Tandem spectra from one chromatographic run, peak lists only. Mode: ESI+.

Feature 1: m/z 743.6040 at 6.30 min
mz <- c(146.981, 184.073, 441.234, 538.490, 559.471, 560.468, 599.510, 600.509, 601.516, 602.514, 628.543, 684.465, 684.522, 726.515, 732.554, 741.152, 743.604)
intensity <- c(4, 50, 2, 5, 3, 14, 3, 13, 16, 92, 6, 21, 3, 2, 5, 2, 100)

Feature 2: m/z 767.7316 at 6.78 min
mz <- c(184.072, 339.290, 340.292, 511.357, 577.515, 578.523, 582.547, 584.533, 625.518, 626.522, 627.533, 708.527)
intensity <- c(2, 6, 5, 2, 2, 10, 3, 4, 10, 100, 89, 6)

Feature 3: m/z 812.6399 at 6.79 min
mz <- c(124.999, 184.073, 185.075, 186.077, 809.990)
intensity <- c(3, 100, 36, 14, 6)

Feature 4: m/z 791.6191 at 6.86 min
mz <- c(164.009, 184.073, 185.076, 186.077, 187.080, 188.082, 605.548, 606.554, 650.521, 651.535, 748.500, 774.599, 791.616)
intensity <- c(1, 10, 6, 7, 3, 1, 1, 8, 6, 10, 2, 1, 100)

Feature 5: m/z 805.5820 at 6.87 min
mz <- c(445.268, 504.274, 504.345, 505.350, 523.317, 577.517, 603.536, 604.538, 620.565, 664.447, 664.950, 666.283, 718.538, 765.474, 802.994, 803.022, 805.575)
intensity <- c(1, 1, 30, 3, 2, 2, 6, 1, 1, 8, 3, 2, 1, 3, 1, 1, 100)

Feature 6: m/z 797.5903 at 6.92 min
mz <- c(146.981, 184.072, 504.344, 577.520, 592.538, 608.568, 614.520, 625.516, 628.533, 654.550, 655.552, 656.556, 737.511, 738.511, 749.508, 786.600, 787.604, 797.585)
intensity <- c(2, 9, 3, 2, 2, 2, 6, 3, 3, 2, 2, 9, 2, 9, 4, 21, 5, 100)

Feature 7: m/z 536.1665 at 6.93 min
mz <- c(147.063, 149.043, 207.030, 221.084, 223.062, 265.019, 280.277, 281.050, 283.272, 299.062, 326.965, 341.018, 359.031, 415.038, 503.108, 519.142, 519.513, 536.166)
intensity <- c(9, 4, 2, 3, 3, 2, 3, 73, 2, 19, 12, 10, 3, 30, 32, 28, 2, 100)

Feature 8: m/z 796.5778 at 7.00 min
mz <- c(146.981, 184.073, 367.319, 368.324, 504.343, 591.535, 613.517, 627.536, 653.549, 654.552, 655.557, 737.510, 763.460, 786.601, 794.010, 796.583)
intensity <- c(1, 3, 1, 1, 1, 2, 9, 1, 1, 2, 16, 11, 1, 1, 1, 100)

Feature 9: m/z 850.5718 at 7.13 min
mz <- c(162.954, 184.072, 298.347, 299.354, 629.555, 651.532, 665.532, 667.502, 775.534, 791.497, 821.055, 834.590, 847.874, 850.572)
intensity <- c(1, 7, 1, 1, 1, 3, 1, 1, 1, 16, 1, 2, 1, 100)

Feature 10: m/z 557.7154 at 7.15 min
mz <- c(252.268, 264.268, 281.294, 282.279, 282.297, 283.281, 283.303, 284.284, 284.310, 285.291, 299.306, 300.308, 301.314, 314.274, 509.527, 522.454, 539.538, 540.543)
intensity <- c(10, 72, 3, 12, 3, 15, 5, 11, 2, 4, 4, 10, 9, 3, 2, 3, 5, 100)

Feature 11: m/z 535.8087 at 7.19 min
mz <- c(252.269, 253.272, 264.269, 265.272, 282.279, 283.283, 505.518, 517.517)
intensity <- c(9, 9, 87, 100, 12, 14, 6, 19)

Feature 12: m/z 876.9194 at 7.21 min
mz <- c(184.074, 340.394, 537.535, 876.922)
intensity <- c(2, 100, 12, 89)

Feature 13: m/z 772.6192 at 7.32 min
mz <- c(184.073, 341.306, 342.309, 343.312, 629.553, 630.555, 631.559)
intensity <- c(15, 4, 6, 3, 9, 12, 100)

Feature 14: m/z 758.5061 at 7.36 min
mz <- c(184.072, 445.203, 463.203, 617.551, 715.465, 740.626, 756.167, 758.510)
intensity <- c(100, 2, 2, 80, 4, 4, 2, 18)

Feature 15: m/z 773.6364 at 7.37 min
mz <- c(184.072, 341.304, 342.309, 343.312, 579.534, 630.553, 631.557, 632.560)
intensity <- c(14, 2, 4, 4, 2, 19, 18, 100)

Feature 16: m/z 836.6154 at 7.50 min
mz <- c(146.981, 631.565, 653.548, 777.542, 833.919, 836.616)
intensity <- c(1, 3, 10, 14, 1, 100)

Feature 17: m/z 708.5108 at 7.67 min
mz <- c(383.141, 439.201, 495.266, 551.329, 607.389, 663.454, 667.515, 708.512)
intensity <- c(2, 3, 18, 27, 29, 61, 1, 100)

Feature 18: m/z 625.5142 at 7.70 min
mz <- c(59.062, 88.113, 89.117, 282.278, 283.283, 310.314, 337.274, 339.290, 496.269, 537.538, 538.538, 552.329, 565.564, 566.570, 585.655, 587.548, 608.394, 625.520)
intensity <- c(4, 21, 3, 3, 2, 2, 2, 5, 3, 2, 5, 2, 4, 13, 2, 35, 10, 100)

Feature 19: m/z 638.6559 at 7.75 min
mz <- c(74.098, 102.128, 281.297, 282.278, 283.263, 299.306, 311.293, 327.336, 337.274, 338.277, 339.287, 340.293, 341.296, 537.534, 565.565, 603.525, 621.536, 638.655)
intensity <- c(17, 7, 3, 6, 5, 6, 4, 4, 7, 10, 21, 28, 17, 8, 30, 61, 10, 100)

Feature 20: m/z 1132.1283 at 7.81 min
mz <- c(565.567, 566.570, 567.573, 1132.135)
intensity <- c(52, 100, 50, 97)

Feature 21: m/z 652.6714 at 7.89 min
mz <- c(88.113, 282.279, 299.305, 309.326, 310.310, 327.337, 565.566, 650.571, 652.672)
intensity <- c(36, 1, 1, 1, 1, 1, 15, 1, 100)

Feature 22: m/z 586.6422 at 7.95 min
mz <- c(313.273, 551.502, 569.449, 569.512)
intensity <- c(31, 100, 2, 3)

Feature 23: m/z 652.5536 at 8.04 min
mz <- c(88.113, 282.278, 299.306, 310.309, 327.338, 353.269, 381.301, 565.566, 575.502, 634.640, 643.526, 650.575, 652.552)
intensity <- c(100, 3, 2, 3, 2, 5, 12, 32, 4, 8, 7, 3, 29)

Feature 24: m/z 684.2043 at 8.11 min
mz <- c(147.068, 207.032, 221.084, 225.041, 266.999, 281.054, 295.105, 341.018, 345.184, 355.071, 359.027, 397.370, 398.376, 400.986, 429.089, 475.004, 580.542, 684.202)
intensity <- c(1, 2, 4, 2, 3, 3, 2, 15, 1, 11, 3, 2, 1, 3, 25, 2, 1, 100)

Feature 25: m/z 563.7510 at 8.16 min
mz <- c(282.277, 299.306, 308.292, 310.309, 395.325, 471.452, 494.560, 529.891, 546.925)
intensity <- c(65, 10, 71, 15, 6, 32, 100, 24, 51)

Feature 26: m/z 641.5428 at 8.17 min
mz <- c(262.247, 283.262, 314.278, 335.331, 339.290, 340.294, 341.263, 341.295, 342.301, 395.323, 396.321, 559.521, 604.544, 605.539, 606.545, 623.612, 628.558, 641.551)
intensity <- c(2, 2, 3, 2, 4, 4, 3, 8, 4, 2, 4, 12, 6, 3, 37, 3, 5, 100)

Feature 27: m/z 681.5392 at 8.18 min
mz <- c(88.113, 89.116, 309.326, 310.311, 311.316, 327.337, 496.268, 552.331, 593.596, 594.602, 608.397, 664.457, 681.544)
intensity <- c(19, 4, 1, 1, 1, 1, 1, 3, 2, 10, 3, 15, 100)

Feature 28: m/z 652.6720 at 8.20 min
mz <- c(59.062, 88.113, 282.279, 309.327, 310.310, 327.289, 327.337, 339.290, 365.304, 565.567, 593.599, 594.604, 617.550, 634.652, 652.671)
intensity <- c(2, 20, 1, 1, 1, 1, 1, 1, 1, 12, 4, 1, 2, 1, 100)

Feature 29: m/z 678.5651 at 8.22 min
mz <- c(133.090, 263.238, 309.279, 312.326, 339.288, 379.285, 381.299, 396.348, 407.324, 409.335, 580.541, 601.516, 643.623, 660.667, 661.466, 669.544, 669.611, 678.570)
intensity <- c(4, 3, 5, 6, 5, 13, 28, 3, 5, 3, 7, 6, 2, 26, 7, 29, 3, 100)

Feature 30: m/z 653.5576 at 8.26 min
mz <- c(59.062, 88.113, 89.116, 310.327, 311.311, 328.293, 339.287, 340.293, 353.305, 354.311, 365.304, 366.311, 566.570, 594.599, 618.552, 635.651, 636.558, 653.567)
intensity <- c(2, 26, 5, 2, 2, 1, 3, 3, 3, 3, 2, 2, 9, 5, 13, 7, 2, 100)

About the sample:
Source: Homo sapiens
Dose: 200 uM
Medium: delipidated serum DMEM
Method: QTOF positive mode
Genotype: PPP1R3B overexpression
Time: 24 h
Material: cells
Strain: Huh7 Lok cell line
Treatment: oleic acid
Project: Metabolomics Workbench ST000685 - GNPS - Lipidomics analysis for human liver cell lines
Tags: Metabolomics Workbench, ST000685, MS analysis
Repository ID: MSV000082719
